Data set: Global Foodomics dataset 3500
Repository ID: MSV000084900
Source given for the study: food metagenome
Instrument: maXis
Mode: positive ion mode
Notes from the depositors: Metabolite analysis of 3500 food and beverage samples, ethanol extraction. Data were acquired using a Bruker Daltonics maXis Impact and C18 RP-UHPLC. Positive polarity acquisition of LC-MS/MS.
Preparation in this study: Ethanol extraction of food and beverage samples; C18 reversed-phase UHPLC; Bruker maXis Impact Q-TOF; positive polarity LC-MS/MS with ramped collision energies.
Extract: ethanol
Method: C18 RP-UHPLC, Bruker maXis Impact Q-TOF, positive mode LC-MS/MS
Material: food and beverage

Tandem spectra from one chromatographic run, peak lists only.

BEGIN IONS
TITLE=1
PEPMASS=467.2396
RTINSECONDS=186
101.061 4
109.029 3
127.040 7
132.080 4
143.106 3
145.052 9
160.077 100
161.078 11
162.081 4
174.092 4
175.077 3
184.082 4
187.078 4
201.109 4
202.086 19
203.073 5
204.104 4
205.135 16
221.080 3
245.082 6
263.094 3
306.212 3
322.132 5
404.163 4
422.185 4
423.189 3
425.161 4
467.237 47
END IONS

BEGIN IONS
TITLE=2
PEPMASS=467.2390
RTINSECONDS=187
73.068 4
81.037 3
85.029 5
99.046 3
103.041 3
109.030 13
110.066 3
127.040 4
127.111 6
144.105 3
145.051 5
160.076 100
161.079 13
163.076 6
177.054 10
181.087 3
185.041 3
202.088 14
203.071 5
205.135 10
226.087 4
267.144 3
305.099 5
306.205 5
322.135 3
422.176 3
425.139 3
467.238 47
END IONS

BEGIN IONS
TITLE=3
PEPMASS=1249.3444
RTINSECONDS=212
385.093 8
409.093 9
439.103 10
451.104 6
457.115 9
469.115 14
470.117 4
487.124 67
488.127 18
505.134 28
506.138 8
511.125 9
529.135 13
530.138 4
541.136 12
542.139 5
553.135 9
559.146 11
571.146 15
572.148 5
589.156 33
590.160 10
607.166 72
608.170 22
609.175 6
625.177 100
626.180 32
627.181 8
END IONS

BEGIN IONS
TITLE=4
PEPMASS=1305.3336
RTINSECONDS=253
127.040 6
145.050 7
187.061 3
271.082 2
347.077 100
348.080 19
349.083 3
377.088 48
378.091 10
625.139 2
653.172 7
654.172 2
683.180 4
END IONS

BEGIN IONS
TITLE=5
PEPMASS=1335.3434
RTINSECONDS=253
127.039 4
145.050 4
347.077 18
348.080 4
377.088 100
378.091 19
379.093 4
683.182 10
684.185 3
END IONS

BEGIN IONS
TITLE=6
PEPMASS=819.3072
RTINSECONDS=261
127.038 9
131.050 100
137.096 9
139.039 39
147.045 8
161.096 23
163.040 10
163.076 53
164.078 10
165.091 31
177.055 8
179.069 11
181.051 22
189.092 12
205.050 12
207.066 7
207.102 24
229.049 13
247.063 10
309.132 10
311.075 9
327.144 9
347.079 7
351.145 12
369.157 8
411.130 9
473.124 28
474.130 7
END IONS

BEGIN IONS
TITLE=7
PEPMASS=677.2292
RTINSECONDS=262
97.029 11
103.040 16
127.040 48
145.050 31
167.071 53
177.056 18
179.072 12
187.063 9
191.073 17
205.085 9
207.066 7
209.081 26
221.084 8
227.093 45
233.082 81
234.087 11
251.091 9
271.083 14
275.093 65
276.094 14
289.106 10
293.101 25
317.103 100
318.107 20
329.083 8
335.113 9
377.087 13
675.147 25
END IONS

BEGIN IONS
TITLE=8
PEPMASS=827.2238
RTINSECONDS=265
97.029 2
103.040 4
109.029 2
127.040 21
145.050 10
163.060 2
187.061 8
271.082 5
289.093 3
377.087 100
378.091 20
379.095 4
END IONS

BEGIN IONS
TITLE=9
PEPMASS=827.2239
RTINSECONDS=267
97.029 3
99.045 2
103.040 5
109.029 3
127.040 23
145.050 11
187.061 7
271.081 5
289.092 3
377.088 100
378.091 20
379.096 4
END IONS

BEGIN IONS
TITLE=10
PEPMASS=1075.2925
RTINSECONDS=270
85.029 4
97.028 4
103.038 6
109.028 4
127.040 32
145.050 20
147.045 86
148.048 11
163.061 5
165.056 5
187.060 15
207.066 5
253.071 4
271.083 12
289.094 7
291.086 9
307.101 3
309.098 23
310.100 4
317.067 100
318.071 12
359.076 4
397.111 4
425.086 4
433.130 3
625.156 36
626.161 13
627.167 5
END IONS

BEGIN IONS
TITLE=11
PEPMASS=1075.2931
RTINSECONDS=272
109.027 7
127.040 47
145.051 37
147.045 90
148.048 13
163.063 9
165.057 6
177.056 7
187.061 23
207.067 6
253.071 7
271.084 17
289.094 8
291.085 17
307.103 7
309.097 19
317.067 100
318.071 12
319.074 7
347.077 20
359.079 8
377.085 9
397.113 8
415.123 7
433.129 11
622.028 6
625.155 32
626.161 12
END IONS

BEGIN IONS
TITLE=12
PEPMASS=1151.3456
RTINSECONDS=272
103.040 2
109.030 3
127.040 15
145.050 10
161.060 7
163.060 2
187.062 6
193.086 11
194.090 3
205.071 3
229.070 3
247.081 3
253.070 3
271.082 9
289.092 6
307.101 3
317.069 2
347.076 100
348.080 22
349.081 3
349.109 2
377.088 17
378.094 5
397.115 2
415.125 5
941.274 2
END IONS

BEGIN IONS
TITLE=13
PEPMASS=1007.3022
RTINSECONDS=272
127.040 13
131.048 5
145.049 11
147.047 5
161.059 7
163.074 4
179.070 4
187.062 4
193.086 11
205.069 4
207.065 6
215.105 5
221.082 100
222.083 12
239.093 6
271.082 7
317.066 54
318.068 15
347.077 50
348.082 9
365.126 7
377.086 14
378.092 5
383.135 18
391.103 4
392.105 4
699.190 19
700.190 6
END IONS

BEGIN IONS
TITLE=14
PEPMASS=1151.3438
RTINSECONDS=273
103.039 2
127.040 10
145.050 12
161.060 10
163.061 4
187.061 9
193.087 10
205.071 3
229.072 2
253.069 4
271.083 13
289.094 8
307.102 5
347.077 100
348.080 17
349.083 5
377.087 3
379.102 2
397.115 3
415.125 4
433.136 3
941.254 3
END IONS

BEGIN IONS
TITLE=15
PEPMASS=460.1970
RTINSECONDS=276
83.086 3
119.048 3
135.120 3
144.102 100
145.106 22
147.044 19
173.098 2
175.092 2
191.107 3
191.145 2
193.089 3
197.080 3
211.095 3
241.083 2
255.123 3
269.081 2
287.097 3
301.074 6
343.082 4
460.201 29
END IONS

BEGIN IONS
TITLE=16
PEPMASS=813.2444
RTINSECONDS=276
85.029 2
97.029 2
103.040 5
127.040 19
145.050 12
177.055 3
187.061 4
213.040 33
214.043 3
271.082 5
289.093 3
363.108 100
364.112 21
365.112 4
END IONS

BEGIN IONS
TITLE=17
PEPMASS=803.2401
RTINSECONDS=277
127.040 4
145.050 3
177.056 2
179.073 4
181.084 3
207.068 5
301.071 100
302.074 21
313.077 2
333.099 7
335.113 2
343.083 3
409.097 4
473.126 3
641.186 16
642.186 4
743.219 3
END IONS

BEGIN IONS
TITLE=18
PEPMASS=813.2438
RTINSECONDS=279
97.029 3
99.045 2
103.039 4
109.029 2
127.039 20
145.050 10
177.055 5
187.060 3
198.017 2
213.040 30
214.044 3
253.071 2
271.083 3
289.091 3
301.072 5
347.080 2
363.109 100
364.112 23
365.117 3
END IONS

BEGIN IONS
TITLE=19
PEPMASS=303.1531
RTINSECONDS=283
121.102 3
182.071 3
191.077 4
192.083 3
194.118 4
198.066 3
203.097 3
209.099 3
212.098 3
217.128 3
218.101 3
225.110 2
226.095 3
231.112 3
240.120 4
250.103 10
256.103 16
265.108 26
266.118 3
267.103 3
276.135 3
279.144 3
280.152 3
288.147 18
289.154 3
294.148 50
295.150 4
303.153 100
END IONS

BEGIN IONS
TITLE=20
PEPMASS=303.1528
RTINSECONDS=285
70.067 4
86.098 4
191.075 4
194.122 4
201.095 3
207.072 3
207.107 3
211.094 4
212.098 8
218.100 5
219.098 3
220.091 3
226.098 3
231.105 4
240.129 4
246.103 3
246.117 4
250.104 11
256.103 22
265.109 29
274.152 3
280.148 3
285.143 5
288.148 23
289.156 6
294.147 56
295.149 3
303.153 100
END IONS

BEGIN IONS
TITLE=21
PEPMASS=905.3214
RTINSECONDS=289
127.040 26
137.059 9
153.055 53
154.059 9
161.059 10
164.079 9
177.056 60
178.058 17
179.070 16
191.069 8
207.068 43
221.081 7
307.097 37
308.098 8
309.111 7
321.100 8
327.118 9
339.124 67
340.129 18
347.077 8
351.123 32
353.130 8
369.139 9
371.143 7
589.334 100
590.328 26
902.466 16
903.479 21
END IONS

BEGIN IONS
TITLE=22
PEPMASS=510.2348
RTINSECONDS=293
97.065 5
101.060 6
123.041 8
127.038 7
163.076 5
165.094 8
179.065 5
188.109 54
189.110 12
193.083 6
209.077 6
231.030 8
244.170 100
245.173 19
254.020 8
262.179 8
267.119 10
267.163 7
269.075 5
295.118 5
295.154 7
309.167 6
436.167 15
448.240 6
492.224 37
493.230 9
494.236 6
510.235 11
END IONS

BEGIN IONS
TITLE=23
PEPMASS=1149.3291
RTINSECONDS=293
97.031 6
109.030 7
127.038 21
137.058 7
145.051 11
163.063 6
179.076 14
187.061 9
207.069 12
221.082 100
222.084 12
253.072 7
271.084 8
289.091 12
301.067 9
317.066 57
318.067 10
333.059 8
347.079 16
353.159 6
363.107 27
365.123 13
366.125 7
377.086 14
383.132 23
699.192 17
700.193 11
767.213 7
END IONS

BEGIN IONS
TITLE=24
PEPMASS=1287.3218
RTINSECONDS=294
127.039 11
145.050 7
187.061 7
205.072 4
253.070 3
271.082 10
289.093 4
307.103 4
347.077 100
348.081 20
349.084 3
377.085 2
415.123 4
941.255 2
END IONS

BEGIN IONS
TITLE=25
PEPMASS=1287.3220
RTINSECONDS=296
127.040 11
145.051 10
163.060 3
187.060 4
205.072 3
229.072 2
253.070 3
271.082 10
289.092 6
307.104 4
317.067 8
347.077 100
348.081 19
349.085 3
377.087 5
397.111 2
415.124 3
941.252 3
END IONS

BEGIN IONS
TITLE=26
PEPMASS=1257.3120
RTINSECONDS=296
103.040 5
127.040 18
128.046 3
145.049 20
163.060 6
187.062 15
205.070 5
207.065 4
229.072 4
253.070 7
271.083 16
272.086 4
289.090 8
307.102 3
317.066 100
318.069 15
347.076 70
348.079 14
359.078 3
377.086 4
379.104 4
397.113 4
415.128 8
425.090 4
563.134 4
587.149 7
624.166 3
911.234 3
END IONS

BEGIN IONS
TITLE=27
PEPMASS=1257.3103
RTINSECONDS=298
109.030 7
127.039 25
145.051 19
165.091 4
179.072 4
181.052 5
187.062 19
193.085 4
205.072 5
229.069 10
253.071 8
271.080 12
289.093 7
290.091 5
307.104 5
317.067 100
318.071 16
319.072 5
333.065 9
347.077 62
348.079 13
349.113 5
359.077 7
397.120 6
587.122 4
879.337 6
911.237 5
912.251 4
END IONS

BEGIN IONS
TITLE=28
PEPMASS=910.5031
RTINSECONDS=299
231.030 18
233.044 13
233.129 8
234.051 8
252.137 13
261.124 16
299.090 16
311.174 8
317.101 10
339.169 9
341.180 9
347.077 8
420.226 14
438.237 34
454.262 7
523.334 8
551.320 51
552.324 15
553.323 10
622.389 16
650.388 88
651.383 25
698.345 16
811.433 19
812.442 7
882.518 7
892.483 10
910.503 100
END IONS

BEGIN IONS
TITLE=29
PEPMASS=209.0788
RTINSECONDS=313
91.053 20
93.073 8
103.056 11
106.040 9
107.050 13
111.081 7
118.042 13
120.054 8
121.028 11
121.064 36
123.078 8
133.027 11
135.044 20
136.052 10
146.037 17
147.045 8
148.052 21
149.024 62
150.027 9
151.075 21
163.040 58
163.078 12
164.047 99
165.050 8
191.035 12
192.043 72
193.043 13
207.065 100
END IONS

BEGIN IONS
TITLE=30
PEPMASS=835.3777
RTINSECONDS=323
107.090 3
124.056 3
137.058 4
147.046 4
197.082 5
209.078 3
211.092 5
253.106 4
255.118 5
271.116 3
283.085 3
301.071 4
331.146 3
426.174 4
427.195 3
457.197 4
459.224 5
477.223 5
835.376 100
END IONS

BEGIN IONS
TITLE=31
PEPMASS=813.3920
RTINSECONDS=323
123.042 15
159.091 12
181.085 15
183.151 26
197.079 20
209.082 11
211.143 40
213.087 45
244.111 30
310.139 27
315.136 12
340.090 14
395.227 18
397.224 22
398.228 14
423.228 40
424.227 13
440.249 14
454.251 43
456.188 11
581.307 17
601.310 26
603.255 11
609.313 17
627.309 16
666.323 15
786.400 19
813.395 100
END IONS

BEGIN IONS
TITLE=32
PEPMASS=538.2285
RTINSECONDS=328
107.009 4
137.099 4
139.008 5
175.036 5
193.084 4
197.078 6
207.099 5
209.080 5
216.103 44
217.109 6
237.112 9
249.111 4
251.058 4
254.157 24
267.123 4
272.165 100
273.166 14
279.131 5
290.176 31
291.176 6
293.132 8
295.113 5
309.131 6
311.146 6
321.127 4
324.149 4
335.189 4
349.167 4
END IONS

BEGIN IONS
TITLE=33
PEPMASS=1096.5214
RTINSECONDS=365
159.091 7
211.146 6
261.122 7
351.166 6
397.220 6
412.200 11
413.206 5
440.184 6
447.201 7
464.250 9
622.028 6
650.335 13
651.337 6
652.345 6
657.348 7
672.316 27
673.314 11
700.312 30
701.312 23
837.420 7
882.463 7
886.390 6
910.439 18
911.460 10
1068.540 9
1069.530 16
1070.542 9
1096.523 100
END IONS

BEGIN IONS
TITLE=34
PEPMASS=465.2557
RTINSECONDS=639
97.066 35
109.100 42
123.044 63
134.072 26
137.097 32
153.054 27
177.088 24
179.068 33
181.085 26
193.084 53
195.098 27
198.091 25
209.079 47
210.105 100
211.112 68
237.111 56
254.159 41
263.124 28
265.104 24
281.139 26
295.153 28
303.152 32
407.193 39
408.198 71
409.199 28
463.225 40
463.255 37
463.302 39
END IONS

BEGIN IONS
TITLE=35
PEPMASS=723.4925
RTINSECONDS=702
123.041 16
137.059 10
148.998 100
179.107 8
195.097 10
197.079 8
209.079 13
403.200 9
439.205 17
467.256 13
495.269 69
496.271 19
551.329 68
552.333 32
575.504 37
576.514 12
597.485 66
598.491 27
599.505 34
600.506 16
601.516 23
607.392 85
608.391 25
663.451 55
664.455 13
685.437 44
686.438 18
723.493 82
END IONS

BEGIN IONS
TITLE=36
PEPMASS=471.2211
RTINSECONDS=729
109.104 19
123.043 100
123.082 14
137.058 28
139.080 14
153.052 23
165.052 18
179.067 12
181.083 32
193.083 39
195.100 16
197.077 17
209.079 35
211.094 15
223.096 20
237.110 20
251.129 18
253.107 11
255.126 12
265.105 11
267.123 12
269.140 10
281.139 23
283.118 20
295.153 12
323.146 17
469.236 18
471.220 16
END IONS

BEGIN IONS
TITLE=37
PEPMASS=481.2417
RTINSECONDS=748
123.042 59
137.056 31
177.090 30
179.067 26
181.085 33
193.086 46
195.100 32
197.079 17
209.079 20
219.100 17
221.117 26
223.096 26
235.094 20
235.133 26
237.110 100
251.125 42
253.108 20
267.124 34
277.139 19
279.123 18
279.156 17
293.134 33
295.149 35
309.164 18
349.166 25
351.179 32
479.264 35
481.243 43
END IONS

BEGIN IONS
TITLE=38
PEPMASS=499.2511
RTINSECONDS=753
121.062 21
123.042 100
137.058 35
163.073 25
177.090 36
179.069 37
179.105 22
181.085 65
193.084 29
195.099 35
197.079 42
209.079 55
221.117 23
223.094 25
235.131 28
237.112 76
239.086 19
251.124 39
253.106 26
255.121 38
267.122 29
277.138 18
293.137 24
295.150 34
311.149 27
325.162 21
497.276 26
499.251 26
END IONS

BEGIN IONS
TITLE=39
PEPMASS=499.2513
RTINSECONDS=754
121.063 31
123.043 100
137.058 52
177.090 19
179.068 37
179.104 21
181.084 63
193.084 44
195.100 47
197.079 39
207.099 21
209.079 46
223.096 40
235.131 30
237.111 93
238.113 19
239.086 22
251.124 39
255.123 25
267.120 36
269.137 21
295.154 36
309.167 22
311.145 24
351.180 22
367.175 32
497.234 30
499.252 29
END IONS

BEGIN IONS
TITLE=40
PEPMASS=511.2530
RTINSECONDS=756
121.063 27
123.043 100
137.058 25
177.090 19
179.071 27
181.084 31
193.085 39
195.100 27
197.080 34
209.080 55
211.095 21
221.116 21
223.096 37
237.110 58
249.109 24
251.089 19
251.126 40
253.107 23
265.106 29
267.122 70
271.116 22
281.104 27
283.117 29
295.118 18
295.155 27
309.135 20
509.254 34
511.251 25
END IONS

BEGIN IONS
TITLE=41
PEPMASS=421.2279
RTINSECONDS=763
123.043 33
146.983 33
179.070 22
181.086 14
191.071 16
193.086 39
197.080 19
209.079 20
219.101 13
221.055 16
223.096 18
235.132 28
237.110 40
251.092 13
251.128 16
265.109 13
277.141 17
293.138 25
321.146 47
333.205 16
361.271 18
363.188 13
365.157 13
365.198 20
419.241 20
419.280 32
419.312 51
421.227 100
END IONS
